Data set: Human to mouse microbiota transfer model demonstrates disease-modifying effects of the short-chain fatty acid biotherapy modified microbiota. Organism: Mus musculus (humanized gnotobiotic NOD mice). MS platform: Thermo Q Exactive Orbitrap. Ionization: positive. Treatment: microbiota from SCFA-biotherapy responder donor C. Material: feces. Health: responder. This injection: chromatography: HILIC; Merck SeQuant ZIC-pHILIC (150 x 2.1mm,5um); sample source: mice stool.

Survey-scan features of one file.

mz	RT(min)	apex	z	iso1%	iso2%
339.155	12.33	5.7e6	1	24	-
241.130	12.33	4.3e6	-	-	-
447.159	12.33	2.0e6	-	-	-
354.203	12.33	1.2e6	-	-	-
349.110	12.33	1.2e6	-	-	-
324.130	12.33	1.1e6	-	-	-
513.102	12.33	1.1e6	-	-	-
269.150	12.35	2.8e6	-	-	-
320.134	12.35	2.6e6	-	-	-
291.119	12.35	1.7e6	-	-	-
399.178	12.36	2.0e6	-	-	-
291.155	12.39	4.3e6	-	-	-
211.106	12.39	3.4e6	-	-	-
299.121	12.39	2.3e6	-	-	-
247.141	12.39	1.5e6	-	-	-
409.180	12.39	1.1e6	-	-	-
202.071	12.41	4.7e6	-	-	-
357.179	12.41	4.2e6	-	-	-
383.043	12.41	1.7e6	-	-	-
203.053	12.41	1.6e6	-	-	-
288.192	12.41	1.6e6	-	-	-
258.097	12.43	5.5e6	-	-	-
425.240	12.43	5.1e6	1	19	-
174.039	12.43	3.0e6	-	-	-
224.129	12.43	2.4e6	-	-	-
206.066	12.43	2.2e6	-	-	-
371.144	12.43	1.6e6	-	-	-
404.166	12.43	1.4e6	-	-	-
190.072	12.43	1.2e6	-	-	-
307.101	12.43	1.2e6	-	-	-
258.134	12.44	4.8e6	-	-	-
342.140	12.44	4.1e6	-	-	-
410.168	12.44	2.7e6	-	-	-
216.124	12.44	2.7e6	-	-	-
413.156	12.44	2.4e6	-	-	-
262.093	12.44	1.5e6	-	-	-
402.240	12.44	1.4e6	-	-	-
254.124	12.44	1.3e6	-	-	-
230.064	12.44	1.2e6	-	-	-
240.123	12.47	4.6e6	-	-	-
214.072	12.47	3.8e6	-	-	-
329.183	12.47	3.1e6	-	-	-
225.135	12.47	1.3e6	-	-	-
345.129	12.47	1.1e6	-	-	-
394.198	12.47	1.0e6	-	-	-
148.097	12.49	5.7e6	-	-	-
152.057	12.49	5.5e6	-	-	-
253.155	12.49	1.9e6	-	-	-
314.172	12.49	1.6e6	-	-	-
385.160	12.49	1.0e6	-	-	-
219.134	12.50	1.5e6	-	-	-
262.140	12.50	1.1e6	-	-	-
363.177	12.52	1.7e6	-	-	-
323.160	12.52	1.3e6	-	-	-
343.163	12.53	3.6e6	1	22	-
183.096	12.53	2.4e6	-	-	-
173.093	12.53	1.9e6	-	-	-
427.245	12.53	1.3e6	-	-	-
324.117	12.53	1.0e6	-	-	-
116.060	12.55	2.1e6	-	-	-
116.036	12.55	1.6e6	-	-	-
339.119	12.55	1.1e6	-	-	-
268.093	12.56	4.1e6	-	-	-
234.145	12.56	3.6e6	-	-	-
407.167	12.56	2.1e6	-	-	-
380.181	12.56	1.5e6	-	-	-
162.055	12.58	5.4e6	1	16	-
116.104	12.58	2.8e6	-	-	-
366.131	12.58	1.2e6	-	-	-
273.002	12.59	3.2e6	-	-	-
280.118	12.59	1.0e6	-	-	-
475.326	12.61	5.5e6	-	-	-
702.497	12.61	1.3e6	-	-	-
176.129	12.62	5.5e6	-	-	-
117.068	12.62	4.8e6	-	-	-
246.038	12.62	4.1e6	-	-	-
171.113	12.62	2.5e6	-	-	-
259.166	12.62	1.5e6	-	-	-
217.155	12.64	1.4e6	-	-	-
284.100	12.65	4.9e6	-	-	-
247.165	12.65	2.8e6	-	-	-
224.092	12.65	2.4e6	-	-	-
244.130	12.65	1.5e6	-	-	-
303.169	12.65	1.3e6	-	-	-
268.020	12.65	1.0e6	-	-	-
196.097	12.67	5.3e6	-	-	-
245.064	12.67	3.4e6	-	-	-
160.035	12.67	3.3e6	-	-	-
224.056	12.67	3.2e6	-	-	-
265.999	12.67	2.5e6	-	-	-
327.157	12.67	2.4e6	-	-	-
157.097	12.67	1.2e6	-	-	-
272.161	12.67	1.0e6	-	-	-
200.176	12.68	4.3e6	-	-	-
405.136	12.68	2.8e6	-	-	-
351.251	12.68	1.8e6	-	-	-
294.119	12.68	1.2e6	-	-	-
212.936	12.68	1.2e6	-	-	-
299.160	12.68	1.1e6	-	-	-
418.199	12.68	1.0e6	-	-	-
